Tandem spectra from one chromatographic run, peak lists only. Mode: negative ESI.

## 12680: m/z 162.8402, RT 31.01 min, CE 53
strong (>30%): 61.9883
medium (5-30%): 162.8406
weak (<5%): 91.9896 138.8417

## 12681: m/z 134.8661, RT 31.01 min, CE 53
strong (>30%): 65.0145 92.0262 134.8668
medium (5-30%): 54.0817 66.0097 99.9264

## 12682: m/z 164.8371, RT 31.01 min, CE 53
strong (>30%): 50.0613 57.8995 61.9886 65.9987 91.9905 95.0671

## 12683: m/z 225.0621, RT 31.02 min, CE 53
strong (>30%): 84.8428 85.5545 87.5233 88.3705 88.6439 105.1253 109.0832 130.7559 147.6802 185.1566 196.7173 217.3634

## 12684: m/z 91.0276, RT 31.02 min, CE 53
strong (>30%): 53.8320 58.4564 58.8450 78.8559

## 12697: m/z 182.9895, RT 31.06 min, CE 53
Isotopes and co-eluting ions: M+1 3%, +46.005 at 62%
strong (>30%): 68.9959
medium (5-30%): 112.9872

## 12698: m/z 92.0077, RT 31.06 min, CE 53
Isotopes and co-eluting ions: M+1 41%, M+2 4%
strong (>30%): 54.0405 55.7542 68.3747 68.6173 87.4342 88.8740

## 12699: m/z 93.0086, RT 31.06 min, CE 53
strong (>30%): 65.0146 93.0104
medium (5-30%): 64.0070 65.9986 89.9627

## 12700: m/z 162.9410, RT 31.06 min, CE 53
strong (>30%): 61.9883
weak (<5%): 56.9619 82.0465 91.9906

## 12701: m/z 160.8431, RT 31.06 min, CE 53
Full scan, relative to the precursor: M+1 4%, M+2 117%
strong (>30%): 91.9926 160.8433
medium (5-30%): 59.8873 60.0186 74.9965

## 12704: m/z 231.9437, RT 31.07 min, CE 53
strong (>30%): 61.9884
medium (5-30%): 50.0023 54.0421 91.9883 91.9933 99.9269 165.0260 167.0887 228.0158

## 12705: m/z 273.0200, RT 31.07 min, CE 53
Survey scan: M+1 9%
strong (>30%): 68.9959 91.9934 95.9777 104.8786 112.9877 129.8463

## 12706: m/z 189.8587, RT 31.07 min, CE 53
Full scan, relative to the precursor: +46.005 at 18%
strong (>30%): 61.9883 143.8667
medium (5-30%): 54.0620 91.9908 105.9191 161.8776

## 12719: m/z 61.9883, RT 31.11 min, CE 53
strong (>30%): 61.9884

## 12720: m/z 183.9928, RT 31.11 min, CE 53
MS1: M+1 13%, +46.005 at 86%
strong (>30%): 68.9958 69.9992
medium (5-30%): 112.9873 113.9906

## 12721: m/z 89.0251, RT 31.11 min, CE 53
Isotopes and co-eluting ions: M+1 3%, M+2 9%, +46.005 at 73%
strong (>30%): 89.0251
medium (5-30%): 52.0588 64.6233 65.8976 72.7852

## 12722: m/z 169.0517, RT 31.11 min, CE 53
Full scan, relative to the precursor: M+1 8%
strong (>30%): 50.3963 52.4463 61.4594 64.1899 69.7141 71.7659 83.0145 85.0299 101.4250 105.1540 169.0515

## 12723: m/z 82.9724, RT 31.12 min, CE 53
strong (>30%): 59.4918 69.9721

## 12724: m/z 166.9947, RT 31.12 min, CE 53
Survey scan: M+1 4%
strong (>30%): 68.9958
medium (5-30%): 52.1258 53.2066 56.7006 59.1926 64.6927 66.3881 91.9940 150.5041

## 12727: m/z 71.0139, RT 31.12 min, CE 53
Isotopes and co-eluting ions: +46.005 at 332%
strong (>30%): 71.0140
medium (5-30%): 53.0031 61.5863

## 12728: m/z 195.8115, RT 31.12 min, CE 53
strong (>30%): 61.9884 74.0465 91.9882 91.9933 160.8433

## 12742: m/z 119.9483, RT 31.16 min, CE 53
strong (>30%): 61.9883

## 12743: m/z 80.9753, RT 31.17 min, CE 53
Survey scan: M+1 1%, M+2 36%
strong (>30%): 54.5571 55.0495 59.6014 61.7686 61.8884 63.6126 70.8312 72.6357

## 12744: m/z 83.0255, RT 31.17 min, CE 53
strong (>30%): 83.0257

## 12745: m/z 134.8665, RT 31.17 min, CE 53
strong (>30%): 65.0145 92.0262 134.8668
medium (5-30%): 57.0626 66.0099 91.9902 99.9269

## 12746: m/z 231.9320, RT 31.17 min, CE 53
strong (>30%): 61.9883
medium (5-30%): 51.9121 91.9921 99.9266 180.9263

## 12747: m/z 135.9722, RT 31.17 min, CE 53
strong (>30%): 61.9884
medium (5-30%): 59.5135 60.9946 77.3339 77.3384 82.1537 106.1626 135.9731

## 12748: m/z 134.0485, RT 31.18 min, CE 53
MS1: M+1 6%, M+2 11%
strong (>30%): 91.9901 107.0379 134.0486
medium (5-30%): 75.0305 85.0575

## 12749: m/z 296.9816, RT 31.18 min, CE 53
strong (>30%): 68.9962 91.9934 183.0135
medium (5-30%): 70.1017 119.0517 201.8002

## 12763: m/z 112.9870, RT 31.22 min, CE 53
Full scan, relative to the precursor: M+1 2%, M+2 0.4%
strong (>30%): 68.9959
weak (<5%): 112.9871

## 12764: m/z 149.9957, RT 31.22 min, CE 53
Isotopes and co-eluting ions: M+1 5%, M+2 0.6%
strong (>30%): 106.0062 149.9958
medium (5-30%): 65.0459 72.9496 122.0010 123.0490

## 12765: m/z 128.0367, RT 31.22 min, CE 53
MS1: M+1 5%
strong (>30%): 128.0367
medium (5-30%): 52.0759 91.9893 95.1166 103.0999

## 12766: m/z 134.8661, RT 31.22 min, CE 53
strong (>30%): 65.0147 92.0263 134.8668
medium (5-30%): 66.0100 91.9918 99.9270

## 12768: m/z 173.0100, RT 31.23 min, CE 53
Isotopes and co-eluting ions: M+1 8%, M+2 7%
strong (>30%): 78.1479 91.9929 101.8852 119.8796 149.2796

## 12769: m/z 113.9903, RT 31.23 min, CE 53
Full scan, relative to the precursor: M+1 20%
strong (>30%): 68.9959 69.9993 73.0400 101.9946 106.0722

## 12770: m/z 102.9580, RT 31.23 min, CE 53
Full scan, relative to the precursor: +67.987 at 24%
strong (>30%): 53.0347 61.8248 61.9883 73.3966 91.9907

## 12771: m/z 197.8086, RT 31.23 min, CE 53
strong (>30%): 58.9985 61.9883 91.9931 124.8480 132.8838 134.8770 162.8406

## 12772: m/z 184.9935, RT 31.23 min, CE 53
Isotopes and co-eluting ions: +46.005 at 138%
strong (>30%): 68.9958
medium (5-30%): 91.9897 100.1149 179.0858

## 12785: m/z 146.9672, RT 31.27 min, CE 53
strong (>30%): 61.9884

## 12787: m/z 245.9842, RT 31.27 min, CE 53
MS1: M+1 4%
strong (>30%): 61.9883

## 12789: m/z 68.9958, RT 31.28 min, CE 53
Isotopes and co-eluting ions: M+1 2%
strong (>30%): 50.2532 50.4019 52.3395 56.8751 56.9636 61.4291

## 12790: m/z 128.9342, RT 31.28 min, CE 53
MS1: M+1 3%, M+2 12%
strong (>30%): 84.9438
medium (5-30%): 58.7489 83.6994 115.9353

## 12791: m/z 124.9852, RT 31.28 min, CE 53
strong (>30%): 61.9883
medium (5-30%): 87.3683 96.9612
weak (<5%): 59.5019 62.3702 64.6382 74.2584 74.9787

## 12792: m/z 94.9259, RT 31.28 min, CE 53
strong (>30%): 69.9145 85.8827 94.9262

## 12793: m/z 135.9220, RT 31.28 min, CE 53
strong (>30%): 61.9883
medium (5-30%): 91.9930 105.9939 129.0540

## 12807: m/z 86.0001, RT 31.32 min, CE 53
strong (>30%): 86.0002
weak (<5%): 57.2480 70.6854

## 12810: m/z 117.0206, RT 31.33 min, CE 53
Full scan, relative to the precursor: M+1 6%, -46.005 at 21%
strong (>30%): 73.0296 99.9269
medium (5-30%): 117.0207

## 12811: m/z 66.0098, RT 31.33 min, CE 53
strong (>30%): 66.0098
weak (<5%): 50.3443 50.4930 51.9324 53.8312 61.9555

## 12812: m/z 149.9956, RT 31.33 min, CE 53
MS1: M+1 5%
strong (>30%): 51.4308 58.6264 59.4065 80.3291 89.1169 91.9929 108.0218 124.2942

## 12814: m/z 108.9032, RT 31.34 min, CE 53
strong (>30%): 58.6838 91.9904 92.6878 94.8016 100.0165 105.6279

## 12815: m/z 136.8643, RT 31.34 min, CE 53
strong (>30%): 93.0354 136.8638
medium (5-30%): 59.9664 65.9986 79.0319

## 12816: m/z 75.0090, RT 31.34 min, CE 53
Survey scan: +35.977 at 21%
strong (>30%): 75.0091
medium (5-30%): 52.8994 54.4762 56.7826

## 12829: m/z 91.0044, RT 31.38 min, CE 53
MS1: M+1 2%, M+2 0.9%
strong (>30%): 71.8988 79.6907 84.4373

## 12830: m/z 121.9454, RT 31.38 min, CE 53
strong (>30%): 61.9883
weak (<5%): 91.9935 95.6099

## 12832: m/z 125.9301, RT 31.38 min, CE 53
strong (>30%): 65.9985 72.4592 75.6485 102.4268 125.9304
medium (5-30%): 63.2457 81.6000

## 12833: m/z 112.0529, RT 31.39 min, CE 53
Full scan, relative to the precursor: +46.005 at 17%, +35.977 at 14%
strong (>30%): 52.3386 59.5590 71.4156 91.9887 109.1265 112.0530

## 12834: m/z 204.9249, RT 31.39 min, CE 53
strong (>30%): 61.9884
medium (5-30%): 90.0962 124.9966 178.2005

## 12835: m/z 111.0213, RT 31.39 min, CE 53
strong (>30%): 51.0679 78.9595 79.9580 91.9922

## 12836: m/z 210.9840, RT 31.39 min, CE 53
strong (>30%): 58.9552 59.8834 60.0780 68.9962 83.6429 108.6223

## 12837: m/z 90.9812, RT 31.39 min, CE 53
strong (>30%): 50.4585 55.4468 76.2694

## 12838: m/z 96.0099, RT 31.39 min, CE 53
strong (>30%): 50.0033 68.0142
medium (5-30%): 90.0195 96.0103

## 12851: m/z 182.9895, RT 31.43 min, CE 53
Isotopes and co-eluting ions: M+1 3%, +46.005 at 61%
strong (>30%): 68.9959
medium (5-30%): 112.9871

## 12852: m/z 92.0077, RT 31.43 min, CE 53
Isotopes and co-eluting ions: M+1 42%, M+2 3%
strong (>30%): 53.4545 54.2530

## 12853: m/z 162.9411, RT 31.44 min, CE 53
strong (>30%): 61.9883
weak (<5%): 91.8903 91.9892

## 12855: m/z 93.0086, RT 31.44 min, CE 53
strong (>30%): 65.0146 93.0104
medium (5-30%): 64.0068 65.9985

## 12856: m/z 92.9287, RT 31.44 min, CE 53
strong (>30%): 64.0067 65.0145 92.9289

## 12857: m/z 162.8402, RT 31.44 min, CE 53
strong (>30%): 61.9884
medium (5-30%): 91.9920 162.8407
weak (<5%): 60.0922 105.9490

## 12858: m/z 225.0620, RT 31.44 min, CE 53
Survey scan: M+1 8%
strong (>30%): 70.4576 216.3421

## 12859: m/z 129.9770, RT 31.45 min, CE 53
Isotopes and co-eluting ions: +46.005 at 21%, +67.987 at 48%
strong (>30%): 61.9884
medium (5-30%): 51.0060 83.1033 91.9909

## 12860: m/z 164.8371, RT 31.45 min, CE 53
strong (>30%): 61.9883 62.6505
medium (5-30%): 51.5273 52.9458 67.4774

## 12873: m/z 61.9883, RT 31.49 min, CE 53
strong (>30%): 61.9883

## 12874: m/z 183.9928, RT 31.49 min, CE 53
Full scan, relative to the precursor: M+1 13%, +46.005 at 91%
strong (>30%): 68.9959 69.9993
medium (5-30%): 112.9870 113.9902
weak (<5%): 87.0724 159.1441

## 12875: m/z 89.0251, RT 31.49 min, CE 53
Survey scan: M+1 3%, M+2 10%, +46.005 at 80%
strong (>30%): 89.0251
medium (5-30%): 51.5504 75.1049 86.7051

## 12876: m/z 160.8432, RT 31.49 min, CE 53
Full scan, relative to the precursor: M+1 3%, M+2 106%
strong (>30%): 91.9900 160.8434
medium (5-30%): 105.0965 109.0484

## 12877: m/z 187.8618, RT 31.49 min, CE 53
strong (>30%): 61.9884 91.9916 141.8694 159.8802
medium (5-30%): 89.1208 145.8387 153.8563 154.8898

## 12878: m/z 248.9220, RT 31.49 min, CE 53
strong (>30%): 81.0134 84.9194 91.9898 99.9269

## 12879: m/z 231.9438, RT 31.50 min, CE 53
strong (>30%): 61.9883
medium (5-30%): 83.0916 91.9892 91.9946 99.9267 105.1229 125.0168

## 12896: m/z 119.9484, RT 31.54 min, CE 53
strong (>30%): 61.9884

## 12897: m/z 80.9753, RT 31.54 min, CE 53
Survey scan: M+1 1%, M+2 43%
strong (>30%): 51.6510 53.1620 62.3571 64.6866 76.7609 78.0864

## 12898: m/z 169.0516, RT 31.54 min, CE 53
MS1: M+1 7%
strong (>30%): 71.5192 81.5176 83.0143 85.0301 107.0515 112.3398

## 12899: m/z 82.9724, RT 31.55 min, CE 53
strong (>30%): 55.6623 56.0827 61.7740 61.8378 70.1093 76.8478

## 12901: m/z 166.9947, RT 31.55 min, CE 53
strong (>30%): 68.9958
medium (5-30%): 50.3863 56.8307 56.8959 63.1273 65.6819 79.1910 100.2639

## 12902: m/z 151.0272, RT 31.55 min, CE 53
strong (>30%): 65.9990 91.9885 104.8906 108.0216 123.1043 139.0619 151.0277

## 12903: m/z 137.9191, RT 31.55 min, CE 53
strong (>30%): 61.9884
medium (5-30%): 67.4413 73.7372

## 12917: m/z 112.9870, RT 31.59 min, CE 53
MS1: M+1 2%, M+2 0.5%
strong (>30%): 68.9959
weak (<5%): 112.9871

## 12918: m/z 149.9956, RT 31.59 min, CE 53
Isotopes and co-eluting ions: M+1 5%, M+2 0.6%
strong (>30%): 106.0058 149.9959
medium (5-30%): 72.9633

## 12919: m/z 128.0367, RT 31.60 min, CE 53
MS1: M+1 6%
strong (>30%): 128.0369
medium (5-30%): 50.8812 56.2861 57.2083 77.2983 84.6259 87.2298

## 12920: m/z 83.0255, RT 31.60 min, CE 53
strong (>30%): 83.0257
medium (5-30%): 58.0077 59.5327 65.1433 75.8510

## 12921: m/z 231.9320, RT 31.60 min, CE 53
strong (>30%): 61.9883
medium (5-30%): 84.0623 91.9904 99.9270 126.1527

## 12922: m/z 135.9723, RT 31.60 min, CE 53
strong (>30%): 61.9884
medium (5-30%): 58.2664 75.8474 83.2047 106.3309 108.5806 111.5844 119.6743 135.9730
weak (<5%): 50.0923 55.6633

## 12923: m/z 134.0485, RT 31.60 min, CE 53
strong (>30%): 91.9894 91.9944 107.0377 134.0491
medium (5-30%): 92.0267 95.9990

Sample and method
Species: Mus musculus
Mass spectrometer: Thermo Q Exactive Orbitrap
Study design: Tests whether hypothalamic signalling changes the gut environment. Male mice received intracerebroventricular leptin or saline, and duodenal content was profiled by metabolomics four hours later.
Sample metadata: time: 4 h after injection; material: duodenum intestinal content; treatment: vehicle (saline); treatment group: Vehicle; sample source: Intestinal content
Project: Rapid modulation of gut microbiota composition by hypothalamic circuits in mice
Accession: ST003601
